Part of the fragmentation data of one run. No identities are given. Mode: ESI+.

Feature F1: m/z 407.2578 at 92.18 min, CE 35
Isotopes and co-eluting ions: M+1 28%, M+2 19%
211.136 | 36
239.136 | 62
275.168 | 43
285.182 | 26
298.300 | 46
299.225 | 26
349.271 | 58
365.339 | 29
379.281 | 26
389.234 | 100

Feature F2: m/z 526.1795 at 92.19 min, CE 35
324.320 | 19
328.124 | 22
375.350 | 32
446.972 | 50
461.468 | 17
466.337 | 40
467.284 | 24
480.942 | 17
507.771 | 100
509.291 | 52

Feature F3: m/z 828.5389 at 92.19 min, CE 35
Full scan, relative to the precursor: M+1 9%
405.322 | 16
548.350 | 13
580.394 | 14
646.273 | 16
666.463 | 89
698.250 | 14
710.246 | 15
782.635 | 24
796.544 | 100
810.548 | 14

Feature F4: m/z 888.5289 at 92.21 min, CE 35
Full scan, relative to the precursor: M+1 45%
513.411 | 41
529.537 | 74
530.339 | 65
531.454 | 100
674.390 | 46
675.214 | 82
816.718 | 66
830.679 | 64
854.138 | 46
871.951 | 68

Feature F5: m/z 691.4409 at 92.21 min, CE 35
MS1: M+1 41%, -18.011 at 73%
269.255 | 10
289.209 | 11
413.330 | 12
491.305 | 14
529.480 | 35
547.348 | 12
617.299 | 14
637.613 | 19
655.407 | 28
673.314 | 100

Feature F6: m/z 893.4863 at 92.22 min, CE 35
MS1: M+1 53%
453.298 | 7
519.406 | 6
615.288 | 83
616.342 | 5
681.347 | 100
682.522 | 7
731.445 | 14

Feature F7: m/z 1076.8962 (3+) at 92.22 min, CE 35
801.559 | 50
895.533 | 55
906.049 | 69
1000.075 | 72
1056.148 | 41
1117.772 | 69
1221.738 | 69
1230.794 | 58
1256.115 | 63
1405.734 | 100

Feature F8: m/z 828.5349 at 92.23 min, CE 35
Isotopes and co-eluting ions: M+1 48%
502.147 | 28
513.160 | 35
521.279 | 20
526.188 | 23
575.366 | 22
634.142 | 20
666.257 | 37
737.992 | 25
796.520 | 100
810.253 | 44

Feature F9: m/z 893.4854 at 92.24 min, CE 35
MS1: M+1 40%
453.336 | 6
615.266 | 87
616.299 | 5
681.409 | 100
682.413 | 9
731.429 | 13

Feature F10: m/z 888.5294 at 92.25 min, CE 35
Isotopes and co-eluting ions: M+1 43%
462.689 | 23
508.381 | 15
512.782 | 22
529.388 | 22
531.454 | 100
606.338 | 27
639.750 | 15
673.277 | 16
675.566 | 48
809.699 | 18

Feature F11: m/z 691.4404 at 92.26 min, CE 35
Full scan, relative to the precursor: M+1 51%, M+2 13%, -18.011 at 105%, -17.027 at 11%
335.233 | 20
337.400 | 13
509.190 | 12
527.284 | 12
529.472 | 59
543.310 | 17
631.579 | 27
637.571 | 18
655.361 | 35
673.386 | 100

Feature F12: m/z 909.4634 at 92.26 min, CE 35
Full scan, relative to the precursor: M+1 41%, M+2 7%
320.965 | 7
549.268 | 9
572.965 | 6
597.989 | 7
631.395 | 96
697.474 | 100
743.748 | 6
747.467 | 19
835.325 | 10
891.764 | 19

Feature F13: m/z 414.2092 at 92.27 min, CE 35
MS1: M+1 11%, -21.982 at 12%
147.125 | 10
149.112 | 42
192.063 | 16
205.180 | 100
217.105 | 7
218.123 | 9
232.176 | 7
314.168 | 17
332.222 | 47
396.231 | 94

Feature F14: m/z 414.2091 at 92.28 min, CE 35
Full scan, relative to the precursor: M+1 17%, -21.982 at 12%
147.093 | 12
148.984 | 43
192.055 | 20
205.089 | 100
218.126 | 11
232.178 | 5
314.113 | 25
332.296 | 35
378.173 | 7
396.184 | 88

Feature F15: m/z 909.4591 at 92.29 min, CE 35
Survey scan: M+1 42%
333.017 | 6
497.558 | 10
624.403 | 6
631.236 | 100
661.551 | 12
679.622 | 6
685.214 | 5
697.373 | 54
734.853 | 6
747.671 | 11

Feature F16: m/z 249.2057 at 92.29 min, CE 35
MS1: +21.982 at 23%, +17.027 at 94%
100.943 | 5
114.933 | 33
116.868 | 12
173.007 | 100
174.948 | 10
231.126 | 14

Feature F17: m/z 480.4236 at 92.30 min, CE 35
251.219 | 22
379.339 | 29
393.384 | 32
420.266 | 20
423.712 | 36
434.281 | 24
444.424 | 35
450.256 | 22
453.731 | 16
462.326 | 100

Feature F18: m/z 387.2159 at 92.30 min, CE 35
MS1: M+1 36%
135.018 | 51
150.807 | 8
255.031 | 21
293.334 | 13
299.198 | 10
329.252 | 13
341.250 | 11
351.664 | 12
359.303 | 11
369.263 | 100

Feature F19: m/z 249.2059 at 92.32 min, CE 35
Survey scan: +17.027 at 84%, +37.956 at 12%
100.895 | 5
114.891 | 28
116.862 | 14
173.054 | 100
174.915 | 6
193.184 | 5
231.084 | 14

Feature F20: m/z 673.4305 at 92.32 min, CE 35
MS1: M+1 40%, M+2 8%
269.247 | 13
335.286 | 14
369.254 | 33
395.201 | 16
461.419 | 16
599.353 | 17
619.451 | 18
629.097 | 15
637.501 | 58
655.514 | 100

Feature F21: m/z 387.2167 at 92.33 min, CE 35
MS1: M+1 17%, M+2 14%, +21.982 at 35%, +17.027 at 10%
135.030 | 51
197.103 | 23
255.203 | 81
264.987 | 17
269.201 | 20
289.238 | 20
327.147 | 25
329.176 | 21
368.308 | 41
369.289 | 100

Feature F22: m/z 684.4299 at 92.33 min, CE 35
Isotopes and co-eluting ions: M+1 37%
255.033 | 6
451.808 | 6
487.362 | 100
505.349 | 26
511.502 | 6
610.086 | 10
616.423 | 7
665.254 | 9
666.141 | 8
667.036 | 11

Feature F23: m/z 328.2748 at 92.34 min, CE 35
214.126 | 5
250.176 | 7
282.207 | 16
310.201 | 100
311.028 | 6

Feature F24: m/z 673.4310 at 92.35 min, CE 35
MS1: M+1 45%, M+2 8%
269.157 | 16
351.338 | 15
369.143 | 14
387.427 | 21
443.218 | 23
461.355 | 28
563.448 | 11
587.242 | 11
637.483 | 63
655.443 | 100

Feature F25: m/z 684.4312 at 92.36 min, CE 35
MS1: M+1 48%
413.024 | 6
487.354 | 100
505.186 | 27
596.248 | 7
625.653 | 6
626.563 | 9
631.552 | 6
649.046 | 14
665.907 | 14
666.766 | 11

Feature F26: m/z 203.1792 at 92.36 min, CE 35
95.010 | 28
104.993 | 16
107.030 | 21
109.057 | 23
118.979 | 18
121.044 | 20
133.044 | 32
147.007 | 100
161.071 | 44
175.127 | 35

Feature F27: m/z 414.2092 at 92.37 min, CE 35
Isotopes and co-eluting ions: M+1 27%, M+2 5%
148.981 | 23
150.074 | 10
191.985 | 15
205.164 | 40
206.234 | 51
315.151 | 17
332.191 | 13
333.213 | 33
396.286 | 10
397.260 | 100

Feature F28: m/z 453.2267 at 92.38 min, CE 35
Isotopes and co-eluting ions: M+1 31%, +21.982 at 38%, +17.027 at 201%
209.255 | 18
311.015 | 17
365.268 | 16
381.355 | 14
391.304 | 18
393.308 | 28
395.345 | 15
417.337 | 13
421.339 | 14
434.941 | 100

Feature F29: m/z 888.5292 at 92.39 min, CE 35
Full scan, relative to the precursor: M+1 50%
455.416 | 6
511.396 | 7
529.484 | 100
547.461 | 5
637.400 | 9
655.351 | 6
673.444 | 33
691.241 | 7
835.216 | 7
870.351 | 5

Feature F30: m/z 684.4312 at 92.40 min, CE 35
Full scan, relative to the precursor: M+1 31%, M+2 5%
374.393 | 22
439.138 | 36
470.410 | 18
488.421 | 100
499.333 | 24
506.403 | 24
591.217 | 24
618.497 | 22
627.332 | 19
666.842 | 83

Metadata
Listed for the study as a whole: Petroselinum crispum, blank sample
MS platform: LTQ-FT (Thermo Fisher Scientific)
Run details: tissue: shoot; organism: Petroselinum crispum; cultivar: Paramount
Study: LC-MS analysis of parsley
Repository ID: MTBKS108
